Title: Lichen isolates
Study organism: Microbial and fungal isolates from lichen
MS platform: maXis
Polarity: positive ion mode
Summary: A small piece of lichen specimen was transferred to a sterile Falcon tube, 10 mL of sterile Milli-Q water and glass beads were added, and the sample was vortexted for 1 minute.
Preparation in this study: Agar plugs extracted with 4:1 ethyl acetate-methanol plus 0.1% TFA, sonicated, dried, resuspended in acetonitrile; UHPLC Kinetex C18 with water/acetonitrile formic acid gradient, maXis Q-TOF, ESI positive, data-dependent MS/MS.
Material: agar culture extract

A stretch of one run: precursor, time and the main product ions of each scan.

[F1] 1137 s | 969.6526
161.1093 [0.091]
179.0716 [0.095]
217.1036 [0.093]
242.9553 [0.086]
252.1558 [0.095]
265.1642 [0.082]
279.9831 [0.065]
309.1616 [0.076]
365.1778 [0.073]
391.2402 [0.076]
399.2730 [0.076]
424.9520 [0.074]
455.3119 [0.074]
480.2492 [0.065]
497.0206 [0.084]
508.2702 [0.088]
601.6949 [0.078]
659.6473 [0.078]
707.5324 [0.067]
715.5175 [0.074]
813.7432 [0.067]
899.5671 [0.095]
965.6714 [0.074]
965.8292 [0.115]
966.7437 [0.074]
967.5402 [0.078]
967.7123 [0.069]
969.6643 [1.000]

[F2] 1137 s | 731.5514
54.0053 [0.088]
127.0377 [0.149]
129.9877 [0.099]
145.0490 [0.235]
146.0486 [0.100]
152.1550 [0.099]
190.8040 [0.115]
229.8734 [0.088]
253.2477 [0.160]
254.2524 [0.113]
271.2596 [0.170]
284.1281 [0.088]
299.2490 [0.108]
319.2586 [0.088]
369.2586 [0.106]
379.2587 [0.090]
387.2701 [0.199]
397.2967 [0.281]
398.2977 [0.185]
415.3014 [1.000]
416.3032 [0.215]
563.4579 [0.129]
675.1451 [0.090]
713.5659 [0.093]
714.5687 [0.090]
728.6774 [0.145]
729.4648 [0.125]
729.5635 [0.095]

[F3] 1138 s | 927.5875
111.1139 [0.044]
184.0032 [0.040]
223.0562 [0.037]
235.2091 [0.039]
313.8834 [0.036]
360.0307 [0.042]
385.2318 [0.039]
391.3148 [0.039]
392.2998 [0.048]
398.2712 [0.038]
469.2704 [0.040]
518.4483 [0.041]
542.4680 [0.042]
547.9521 [0.040]
557.5215 [0.036]
646.9694 [0.047]
709.8636 [0.040]
744.5618 [0.037]
820.3425 [0.040]
860.7568 [0.038]
923.0111 [0.052]
923.6419 [0.042]
924.0030 [0.052]
924.7026 [0.037]
925.6384 [0.579]
925.8149 [0.040]
925.8783 [0.048]
927.5959 [1.000]

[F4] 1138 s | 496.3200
107.0829 [0.235]
123.0723 [0.267]
146.1053 [0.251]
207.1092 [0.267]
253.2631 [0.214]
256.9604 [0.219]
329.1499 [0.203]
339.2653 [0.208]
345.9001 [0.214]
383.2343 [0.208]
387.7322 [0.198]
419.3411 [0.219]
435.8779 [0.257]
451.4734 [0.198]
455.1305 [0.214]
455.3122 [1.000]
456.3185 [0.321]
467.3257 [0.251]
474.2529 [0.321]
477.4311 [0.251]
479.3683 [0.262]
481.4624 [0.214]
485.3025 [0.208]
485.8605 [0.310]
493.0834 [0.208]
493.2072 [0.214]
494.5133 [0.396]
494.5487 [0.417]

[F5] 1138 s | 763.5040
133.0945 [0.080]
167.9202 [0.097]
179.1115 [0.091]
193.0844 [0.101]
207.1293 [0.082]
234.1724 [0.086]
297.2534 [0.080]
335.2263 [0.091]
381.2302 [0.082]
397.2748 [0.078]
435.2673 [0.093]
442.2925 [0.080]
455.3121 [0.084]
456.3118 [0.091]
492.3677 [0.082]
591.2580 [0.080]
603.3950 [0.091]
614.6728 [0.093]
642.7136 [0.078]
663.4662 [0.074]
681.7341 [0.110]
730.5832 [0.080]
759.6711 [0.131]
760.5483 [0.091]
761.5567 [0.108]
761.6050 [0.076]
761.6583 [0.076]
763.5110 [1.000]

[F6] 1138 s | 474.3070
133.0853 [0.075]
165.0490 [0.066]
206.0279 [0.059]
207.0605 [0.056]
217.0948 [0.078]
241.2581 [0.072]
244.2600 [0.077]
276.1528 [0.073]
278.1808 [0.069]
301.1300 [0.097]
350.2261 [0.069]
351.1878 [0.094]
351.6990 [0.064]
362.7133 [0.089]
371.1507 [0.061]
377.2108 [0.062]
418.2291 [0.058]
419.3418 [0.047]
429.3246 [0.056]
452.3069 [0.077]
461.4281 [0.061]
463.3108 [0.062]
471.2668 [0.069]
471.3304 [0.127]
471.5347 [0.078]
472.2454 [0.055]
472.3383 [0.123]
474.3124 [1.000]

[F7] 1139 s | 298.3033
68.0838 [0.849]
101.9755 [0.830]
102.0911 [0.774]
109.1026 [0.830]
116.1005 [0.679]
142.0463 [0.717]
157.0799 [0.717]
161.0613 [0.698]
166.1606 [0.755]
186.2211 [0.811]
237.1454 [0.774]
252.2252 [0.811]
252.9559 [0.774]
256.2611 [0.868]
283.1748 [1.000]
296.1287 [0.641]

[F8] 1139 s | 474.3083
140.0279 [0.089]
166.0916 [0.094]
173.0766 [0.168]
193.0958 [0.070]
211.1565 [0.075]
235.1301 [0.079]
247.1369 [0.113]
254.1416 [0.070]
258.1874 [0.122]
370.0017 [0.066]
370.8215 [0.085]
374.0019 [0.113]
380.3918 [0.100]
414.4933 [0.072]
427.3192 [0.075]
430.2578 [0.066]
430.2983 [0.068]
461.4331 [0.081]
466.9522 [0.109]
471.3151 [0.275]
472.3250 [0.111]
472.3692 [0.145]
474.3132 [1.000]

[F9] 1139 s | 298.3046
140.9810 [0.073]
148.1456 [0.068]
158.0020 [0.087]
162.9780 [0.051]
164.0662 [0.082]
211.1392 [0.075]
221.1936 [0.075]
235.1637 [0.108]
239.1484 [0.079]
240.8351 [0.082]
254.2876 [0.070]
257.2448 [0.070]
283.1809 [0.068]
298.3080 [1.000]

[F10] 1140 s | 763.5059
129.9901 [0.478]
135.1161 [0.644]
181.1125 [0.466]
214.1228 [0.633]
236.1353 [0.489]
289.2239 [0.456]
329.3093 [0.522]
349.1956 [0.456]
409.9671 [0.500]
413.8087 [0.456]
447.2800 [0.456]
451.2838 [0.555]
456.2912 [0.511]
456.3252 [0.466]
497.2430 [0.522]
511.3672 [0.422]
568.3509 [0.422]
573.3871 [0.478]
580.4962 [0.555]
627.4064 [0.656]
690.5305 [0.445]
735.0564 [0.489]
743.4717 [0.544]
747.6837 [0.445]
759.3595 [0.466]
759.4747 [0.555]
759.6942 [0.456]
761.5785 [1.000]

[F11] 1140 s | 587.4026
154.1281 [0.073]
173.0821 [0.152]
177.1592 [0.076]
205.1036 [0.083]
218.1065 [0.062]
228.2650 [0.078]
229.1439 [0.082]
246.1273 [0.071]
290.0063 [0.105]
335.1794 [0.067]
418.3112 [0.085]
433.2397 [0.071]
455.3011 [0.066]
504.3788 [0.066]
542.9974 [0.062]
558.4016 [0.064]
584.3657 [0.149]
584.8633 [0.060]
585.4151 [0.060]
585.4449 [0.149]
587.4061 [1.000]

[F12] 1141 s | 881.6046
147.8091 [0.059]
160.1259 [0.065]
203.0281 [0.046]
217.1055 [0.191]
218.1229 [0.048]
219.1088 [0.043]
249.1720 [0.046]
261.1416 [0.055]
261.2477 [0.050]
293.8631 [0.045]
363.3247 [0.053]
407.3481 [0.043]
447.2299 [0.052]
448.3713 [0.052]
451.3899 [0.045]
455.2938 [0.059]
455.3127 [0.051]
455.3209 [0.070]
461.3779 [0.056]
462.1649 [0.046]
466.3853 [0.051]
583.4785 [0.043]
621.2401 [0.052]
811.2995 [0.056]
818.5667 [0.045]
856.9208 [0.055]
879.7418 [0.050]
881.6152 [1.000]
